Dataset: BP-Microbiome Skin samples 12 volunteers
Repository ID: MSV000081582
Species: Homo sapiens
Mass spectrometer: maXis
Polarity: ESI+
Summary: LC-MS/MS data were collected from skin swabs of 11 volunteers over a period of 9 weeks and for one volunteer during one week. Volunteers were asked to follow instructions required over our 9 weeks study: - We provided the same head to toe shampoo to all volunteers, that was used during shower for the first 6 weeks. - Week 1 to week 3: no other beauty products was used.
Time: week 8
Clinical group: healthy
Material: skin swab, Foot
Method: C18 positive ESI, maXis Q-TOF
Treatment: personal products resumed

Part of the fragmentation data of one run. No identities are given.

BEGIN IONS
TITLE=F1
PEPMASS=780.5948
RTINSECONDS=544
115.081 76
159.136 100
173.151 65
186.123 64
231.195 83
269.718 67
278.831 66
280.217 61
284.837 60
285.285 62
331.233 65
363.283 69
486.353 62
772.563 60
END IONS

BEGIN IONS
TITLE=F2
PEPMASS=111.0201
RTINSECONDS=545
88.004 80
97.007 51
98.010 63
100.010 75
109.092 18
111.024 100
END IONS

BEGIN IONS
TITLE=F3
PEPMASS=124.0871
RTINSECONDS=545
119.973 14
124.087 100
END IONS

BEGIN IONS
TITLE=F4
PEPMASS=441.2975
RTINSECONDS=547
90.975 98
100.916 68
205.076 69
226.959 74
233.152 83
241.145 98
258.896 72
262.912 75
284.811 80
296.705 85
302.981 69
352.677 80
394.812 71
438.928 100
END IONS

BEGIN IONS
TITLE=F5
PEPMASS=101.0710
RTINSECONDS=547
100.109 20
101.071 100
END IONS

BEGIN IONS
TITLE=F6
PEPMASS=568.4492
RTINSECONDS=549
94.075 60
184.111 66
193.200 56
197.113 81
213.188 60
264.850 62
295.191 93
296.873 56
298.307 78
352.798 53
432.853 57
527.998 61
539.498 52
566.521 100
END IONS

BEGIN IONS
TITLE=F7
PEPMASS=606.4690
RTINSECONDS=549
115.112 74
117.090 38
173.154 100
174.155 14
214.157 42
231.193 24
233.174 17
241.196 16
243.178 21
269.721 33
327.762 20
597.954 25
598.447 22
606.464 18
END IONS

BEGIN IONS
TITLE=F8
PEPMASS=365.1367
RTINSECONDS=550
89.059 16
129.992 16
151.100 23
184.891 19
226.955 26
276.122 23
292.774 23
296.869 15
309.157 19
347.322 18
348.278 21
350.299 15
363.217 18
365.138 100
END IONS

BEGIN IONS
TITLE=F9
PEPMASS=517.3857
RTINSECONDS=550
157.132 35
158.966 32
172.115 32
197.113 37
217.110 36
220.135 32
227.127 45
233.115 72
234.112 39
235.132 34
252.876 36
264.850 32
331.150 39
517.381 100
END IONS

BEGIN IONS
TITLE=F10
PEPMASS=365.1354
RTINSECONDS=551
118.051 24
158.968 24
184.890 12
189.055 14
206.893 16
226.764 17
226.957 20
227.954 14
243.106 21
244.845 25
246.986 21
284.821 14
347.318 18
365.135 100
END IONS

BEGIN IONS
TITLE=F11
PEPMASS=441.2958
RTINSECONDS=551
78.946 35
85.071 36
107.965 66
179.090 30
184.980 33
199.077 31
206.890 29
228.896 34
302.859 30
303.115 35
319.163 34
323.161 31
423.199 31
441.298 100
END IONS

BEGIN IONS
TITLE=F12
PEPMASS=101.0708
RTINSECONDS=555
89.003 19
101.072 100
END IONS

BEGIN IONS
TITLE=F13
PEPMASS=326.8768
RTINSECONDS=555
90.977 18
125.131 16
158.964 100
159.877 4
189.058 19
206.914 16
210.922 17
211.167 17
233.896 11
261.892 10
269.151 15
280.843 13
282.816 15
END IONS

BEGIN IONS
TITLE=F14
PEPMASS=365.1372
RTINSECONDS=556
90.975 16
140.069 26
151.096 24
158.966 18
177.006 32
184.889 23
226.953 61
237.225 27
239.192 31
250.885 19
320.290 28
347.318 26
363.216 21
365.137 100
END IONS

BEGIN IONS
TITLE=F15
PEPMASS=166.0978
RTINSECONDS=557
108.982 26
121.985 22
124.087 73
125.081 33
141.964 29
145.835 29
149.018 33
162.956 4
166.100 100
END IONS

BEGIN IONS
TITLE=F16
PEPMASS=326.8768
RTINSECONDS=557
90.977 25
120.996 43
158.966 100
190.903 30
190.927 46
192.876 28
203.896 22
232.909 39
249.109 22
280.260 26
281.898 26
284.805 24
309.220 23
325.237 28
END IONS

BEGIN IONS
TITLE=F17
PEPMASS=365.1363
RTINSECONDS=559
88.077 18
151.093 17
156.139 17
158.962 36
184.891 12
191.036 12
226.953 15
298.863 14
299.840 14
319.234 15
334.185 13
347.322 13
348.322 12
365.134 100
END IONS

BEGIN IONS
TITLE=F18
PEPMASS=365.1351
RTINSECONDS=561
140.069 21
184.799 20
184.887 41
190.935 22
202.898 22
214.127 18
226.952 16
233.082 20
252.872 23
296.873 16
329.174 25
363.196 21
363.226 16
365.136 100
END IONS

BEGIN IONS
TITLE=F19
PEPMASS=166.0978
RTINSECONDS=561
80.949 19
120.103 22
124.090 100
166.100 52
END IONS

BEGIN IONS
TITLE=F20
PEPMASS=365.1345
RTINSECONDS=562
90.975 21
133.085 23
158.967 30
179.095 22
184.891 22
198.858 23
226.952 37
262.880 21
268.955 22
320.870 18
345.778 18
348.326 17
349.261 17
365.134 100
END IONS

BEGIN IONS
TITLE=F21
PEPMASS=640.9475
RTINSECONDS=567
108.083 62
111.081 65
115.077 59
115.112 66
164.944 72
165.161 63
165.936 61
243.172 87
272.195 100
301.225 67
330.257 79
447.318 61
485.337 66
638.991 64
END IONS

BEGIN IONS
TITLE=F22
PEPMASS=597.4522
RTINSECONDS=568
102.062 69
133.086 64
145.122 70
147.098 87
158.966 73
164.918 81
170.120 82
200.943 75
221.118 66
283.267 89
294.941 74
311.312 66
411.359 100
431.397 79
END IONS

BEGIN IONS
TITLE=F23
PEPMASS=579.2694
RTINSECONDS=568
118.969 23
164.920 100
166.911 19
182.942 20
210.922 24
215.175 17
243.946 20
280.836 21
283.129 17
303.202 19
306.931 22
563.484 20
577.379 26
577.445 24
END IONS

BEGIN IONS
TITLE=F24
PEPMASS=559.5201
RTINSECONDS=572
133.090 32
175.012 25
184.883 25
216.924 29
240.186 29
255.227 100
269.250 24
296.887 27
344.781 33
446.717 26
488.745 33
494.771 31
542.447 25
559.516 61
END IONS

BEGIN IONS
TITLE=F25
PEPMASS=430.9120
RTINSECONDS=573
80.949 32
90.975 46
158.969 40
173.843 23
185.153 48
206.896 28
216.925 23
226.950 100
242.047 25
250.948 31
295.094 20
389.171 22
393.221 39
429.372 29
END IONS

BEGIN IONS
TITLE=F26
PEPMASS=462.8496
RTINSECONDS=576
80.951 34
90.977 33
158.965 30
175.114 36
184.886 28
226.951 100
227.948 25
256.900 32
294.937 25
298.887 25
320.123 43
326.880 26
387.143 30
411.761 28
END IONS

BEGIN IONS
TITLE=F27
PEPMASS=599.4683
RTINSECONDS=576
117.096 10
184.892 11
226.953 15
294.933 11
299.255 12
302.209 12
342.774 10
362.927 12
395.053 11
410.214 10
411.362 100
412.363 40
475.407 13
548.469 10
END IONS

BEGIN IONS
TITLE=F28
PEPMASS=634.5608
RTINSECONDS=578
109.117 22
140.910 22
255.230 100
255.260 23
256.239 21
264.242 22
283.268 61
329.116 21
353.801 22
410.862 21
466.219 21
631.441 25
631.483 23
634.561 76
END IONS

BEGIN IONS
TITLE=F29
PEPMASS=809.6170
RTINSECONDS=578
99.080 100
176.176 54
185.223 54
200.208 55
214.153 55
231.196 53
283.261 88
317.170 67
428.298 55
574.731 62
639.531 58
740.254 62
791.616 55
809.612 83
END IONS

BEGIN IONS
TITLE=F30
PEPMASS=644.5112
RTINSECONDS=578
140.066 31
167.108 37
200.954 45
205.925 28
210.956 26
309.279 28
316.901 26
392.323 33
472.745 32
574.471 34
575.522 31
624.573 32
629.576 26
644.514 100
END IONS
